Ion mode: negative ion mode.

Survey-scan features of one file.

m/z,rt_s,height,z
634.997,545,5.7e1,-
200.887,545,4.2e1,-
306.770,545,3.6e1,-
306.777,551,4.3e1,-
236.097,552,4.6e1,-
302.780,558,5.1e1,-
115.917,563,5.1e1,-
200.884,563,3.7e1,-
200.888,564,4.1e1,-
305.778,565,4.8e1,-
304.778,567,4.4e1,-
302.779,572,4.5e1,-
308.775,574,4.2e1,-
174.861,586,3.6e1,-
302.780,592,4.1e1,-
270.860,594,3.8e1,-
306.774,595,3.7e1,-
146.894,596,5.4e1,-
144.890,611,4.1e1,-
158.888,612,7.5e1,-
304.775,613,3.9e1,-
304.780,623,3.7e1,-
306.771,626,3.7e1,-
270.855,632,3.7e1,-
100.929,640,3.7e1,-
200.884,668,6.7e1,-
144.889,694,4.2e1,-
174.858,698,4.1e1,-
146.895,698,3.8e1,-
100.964,701,1.7e2,-
265.140,702,1.1e2,1
164.890,708,6.3e1,-
174.859,709,3.8e1,-
161.888,717,5.2e1,-
158.888,751,4.2e1,-
202.888,760,3.9e1,-
311.160,768,4.0e1,-
485.270,775,1.1e2,1
174.859,775,5.0e1,-
200.887,783,1.0e2,-
164.888,785,5.3e1,-
200.885,790,1.0e2,-
485.275,797,4.1e1,-
161.888,804,3.5e1,-
156.891,805,4.2e1,-
156.888,809,3.6e1,-
159.889,832,4.3e1,-
200.886,838,1.0e2,-
655.403,872,5.4e1,-
353.189,873,3.6e1,-
200.887,874,9.2e1,-
164.890,877,4.1e1,-
156.893,888,4.2e1,-
240.859,892,4.2e1,-
160.929,894,4.6e1,-
180.935,896,5.2e1,-
198.891,901,3.8e1,-
325.177,904,4.8e1,-
262.816,907,3.6e1,-
159.889,909,5.8e1,-
238.864,909,4.0e1,-
174.859,909,3.5e1,-
240.861,911,5.6e1,-
705.425,912,3.8e1,-
164.889,914,4.9e1,-
457.308,918,3.6e1,-
161.886,922,5.0e1,-
158.889,922,4.4e1,-
240.865,923,5.2e1,-
156.888,923,3.8e1,-
116.922,927,3.1e2,-
144.891,928,4.2e1,-
146.895,928,4.2e1,-
200.854,933,5.4e1,-
156.891,935,5.7e1,-
161.889,936,4.7e1,-
240.862,936,3.9e1,-
925.217,937,4.6e1,-
713.167,938,6.2e1,-
199.843,941,3.9e1,-
355.148,947,5.5e1,1
713.158,948,4.7e1,-
101.930,959,6.0e1,-
134.892,961,4.9e1,-
126.902,968,3.9e1,-
234.814,970,4.3e1,-
117.923,976,7.7e1,-
115.914,980,4.7e2,-
201.853,988,5.3e1,-
383.698,989,5.1e1,-
234.812,990,4.2e1,-
199.846,991,8.2e1,-
113.923,992,5.2e1,-
184.858,996,4.2e1,-
200.852,997,1.6e2,-
925.208,1003,4.6e1,-
713.155,1006,4.0e1,-
278.978,1009,4.6e1,-
926.200,1012,3.6e1,-
805.609,1021,6.4e1,-
925.214,1021,6.1e1,-
293.171,1023,1.1e2,-
100.930,1025,2.6e2,-
184.858,1026,3.6e1,-
926.202,1031,4.2e1,-
278.982,1032,5.5e1,-
182.984,1032,4.4e1,-
713.164,1035,5.4e1,-
278.979,1039,5.4e1,-
926.215,1044,4.6e1,-
713.165,1045,5.0e1,-
763.556,1049,4.5e1,-
806.608,1051,6.2e1,-
763.567,1053,4.6e1,-
485.273,1055,4.8e1,-
169.872,1058,3.7e1,-
806.602,1061,6.9e1,1
588.882,1061,4.4e1,-
759.595,1061,3.8e1,-
112.981,1062,1.9e2,-
384.923,1062,6.7e1,-
452.911,1062,6.1e1,-
316.942,1063,8.7e1,-
248.954,1064,9.5e1,-
160.905,1064,9.1e1,-
158.907,1064,9.0e1,-
805.606,1065,1.1e2,-
837.457,1070,5.6e1,-
122.965,1071,7.4e1,-
640.605,1073,5.9e1,-
103.917,1073,3.8e1,-
714.521,1074,6.8e1,-
307.850,1074,5.7e1,-
676.589,1074,4.1e1,-
498.698,1074,3.6e1,-
713.518,1075,5.2e1,-
698.512,1076,3.7e1,-
716.530,1077,5.4e1,-
217.821,1077,5.4e1,-
669.536,1077,5.4e1,-
143.895,1077,4.8e1,-
184.885,1077,3.7e1,-
148.896,1077,3.6e1,-
306.776,1078,1.5e2,-
361.708,1078,8.6e1,-
146.894,1078,6.1e1,-
190.881,1078,5.5e1,-
709.496,1078,5.1e1,-
144.893,1078,4.8e1,-
216.824,1078,4.8e1,-
140.896,1078,4.4e1,-
572.677,1078,3.8e1,-
755.508,1078,3.7e1,-
448.669,1079,1.0e2,-
596.558,1079,8.3e1,-
299.777,1079,7.0e1,-
435.656,1079,6.4e1,-
715.525,1079,6.3e1,-
298.784,1079,6.3e1,-
668.509,1079,6.0e1,-
566.623,1079,5.8e1,-
424.729,1079,5.6e1,-
403.700,1079,4.9e1,-
352.843,1079,4.7e1,-
188.882,1079,4.5e1,-
659.507,1079,4.4e1,-
399.703,1079,4.3e1,-
694.476,1079,3.9e1,-
441.673,1079,3.9e1,-
447.674,1081,9.2e1,-
300.778,1081,9.1e1,-
358.709,1081,8.3e1,-
523.621,1081,8.3e1,-
446.665,1081,8.3e1,-
590.562,1081,7.8e1,-
363.711,1081,7.5e1,-
522.606,1081,6.6e1,-
405.698,1081,6.6e1,-
357.710,1081,6.4e1,-
550.585,1081,5.9e1,-
588.556,1081,5.4e1,-
356.708,1081,4.9e1,-
192.884,1081,3.9e1,-
362.711,1082,1.0e2,-
310.777,1082,8.5e1,-
359.709,1082,8.1e1,-
595.556,1082,7.8e1,-
453.681,1082,7.4e1,-
365.713,1082,6.5e1,-
546.584,1082,5.0e1,-
511.606,1082,4.8e1,-
215.823,1082,4.2e1,-
545.590,1082,3.6e1,-
737.445,1082,3.6e1,-
307.776,1083,1.1e2,-
445.666,1083,8.0e1,-
521.599,1083,7.7e1,-
454.669,1083,6.5e1,-
591.555,1083,6.4e1,-
516.593,1083,6.3e1,-
406.704,1083,6.1e1,-
548.591,1083,5.9e1,-
661.484,1083,5.6e1,-
402.701,1083,5.6e1,-
507.603,1083,5.5e1,-
515.593,1083,5.4e1,-
309.777,1083,4.7e1,-
662.478,1083,4.7e1,-
693.483,1083,4.3e1,-
634.540,1083,4.2e1,-
511.597,1083,4.2e1,-
355.712,1083,3.8e1,-
699.467,1083,3.7e1,-
451.673,1084,1.0e2,-
446.673,1084,9.8e1,-
592.552,1084,8.1e1,-
364.715,1084,8.0e1,-
593.552,1084,7.9e1,-
594.560,1084,7.9e1,-
598.567,1084,5.9e1,-
589.553,1084,5.5e1,-
714.533,1084,5.2e1,-
626.559,1084,4.9e1,-
585.565,1084,4.6e1,-
510.602,1084,4.5e1,-
442.668,1084,4.5e1,-
456.672,1084,4.3e1,-
811.386,1084,4.0e1,-
304.777,1085,1.9e2,-
302.776,1085,1.6e2,-
308.774,1085,1.3e2,-
307.779,1085,1.1e2,-
360.709,1085,1.0e2,-
301.778,1085,1.0e2,-
303.774,1085,9.5e1,-
300.776,1085,8.2e1,-
453.670,1085,7.3e1,-
518.595,1085,6.1e1,-
522.593,1085,5.8e1,-
508.604,1085,5.5e1,-
551.599,1085,5.2e1,-
672.532,1085,5.0e1,-
407.700,1085,4.6e1,-
296.781,1085,4.4e1,-
583.550,1085,4.2e1,-
503.599,1085,4.2e1,-
377.706,1085,3.7e1,-
659.482,1085,3.6e1,-
305.778,1086,1.4e2,-
449.673,1086,8.8e1,-
506.601,1086,5.4e1,-
504.602,1086,5.3e1,-
505.602,1086,4.6e1,-
597.553,1087,5.5e1,-
309.783,1087,5.4e1,-
190.885,1087,4.9e1,-
513.593,1087,4.7e1,-
583.561,1087,3.8e1,-
303.778,1088,1.1e2,-
594.550,1089,4.9e1,-
366.719,1090,5.3e1,-
299.781,1091,5.2e1,-
520.601,1091,4.7e1,-
392.811,1091,3.6e1,-
300.779,1093,6.6e1,-
296.785,1093,3.7e1,-
309.777,1094,4.2e1,-
308.778,1095,9.7e1,-
433.659,1097,3.7e1,-
300.781,1099,6.0e1,-
590.559,1099,3.9e1,-
450.664,1100,5.0e1,-
301.781,1102,5.5e1,-
366.720,1103,3.8e1,-
592.569,1103,3.6e1,-
359.710,1105,3.8e1,-
302.778,1106,9.3e1,-
306.773,1106,8.9e1,-
246.929,1112,4.9e1,-
361.714,1112,3.8e1,-
299.780,1113,4.2e1,-
250.934,1115,5.1e1,-
392.820,1116,3.9e1,-
250.936,1120,6.2e1,-
360.708,1120,4.2e1,-
361.706,1120,4.1e1,-
299.784,1122,4.3e1,-
301.776,1123,4.8e1,-
363.715,1123,3.9e1,-
246.931,1127,4.5e1,-
300.779,1129,5.4e1,-
137.004,1131,3.6e1,-
360.714,1133,3.6e1,-
300.782,1136,5.1e1,-
299.781,1140,3.6e1,-
364.712,1148,3.6e1,-
310.776,1151,3.9e1,-
248.931,1154,5.9e1,-
362.709,1158,4.3e1,-
365.714,1162,4.2e1,-
